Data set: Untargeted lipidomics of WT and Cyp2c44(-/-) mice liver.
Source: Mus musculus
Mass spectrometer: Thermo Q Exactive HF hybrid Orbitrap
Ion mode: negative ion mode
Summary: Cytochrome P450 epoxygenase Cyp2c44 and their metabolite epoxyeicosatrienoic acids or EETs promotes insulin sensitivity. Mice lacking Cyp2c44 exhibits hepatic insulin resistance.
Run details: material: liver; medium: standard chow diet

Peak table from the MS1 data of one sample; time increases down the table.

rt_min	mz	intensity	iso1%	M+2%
1.34	243.0623	1.6e5	-	-
1.34	908.7722	1.6e5	-	-
1.34	775.3421	1.5e5	-	-
1.34	742.9860	1.4e5	-	-
1.34	905.8026	1.4e5	-	-
1.34	542.8298	1.3e5	-	-
1.34	722.8306	1.2e5	-	-
1.34	638.8242	1.2e5	-	-
1.34	810.9739	1.2e5	-	-
1.34	555.1693	1.1e5	-	-
1.34	237.0384	1.1e5	-	-
1.36	271.0063	1.4e6	9	-
1.36	267.0736	1.3e6	13	-
1.36	292.9883	8.2e5	-	-
1.36	335.0619	6.3e5	-	-
1.36	403.0487	4.2e5	-	-
1.36	428.9624	4.1e5	-	-
1.36	360.9754	4.1e5	-	-
1.36	312.0959	4.1e5	-	-
1.36	564.9368	3.1e5	-	-
1.36	632.9245	2.3e5	-	-
1.36	610.9425	2.1e5	-	-
1.36	248.9725	2.1e5	-	-
1.36	316.8459	2.0e5	-	-
1.36	248.8887	1.9e5	-	-
1.36	338.9942	1.8e5	-	-
1.36	444.9584	1.7e5	-	-
1.36	674.9978	1.7e5	-	-
1.36	678.8046	1.6e5	-	-
1.36	200.1198	1.6e5	-	-
1.36	232.0593	1.6e5	-	-
1.36	259.9822	1.6e5	-	-
1.36	225.0619	1.5e5	-	-
1.36	432.8653	1.2e5	-	-
1.36	225.0000	1.2e5	-	-
1.36	580.9107	1.2e5	-	-
1.36	706.8134	1.1e5	-	-
1.36	376.9710	1.1e5	-	-
1.36	402.0120	1.1e5	-	-
1.38	203.0189	9.0e5	-	-
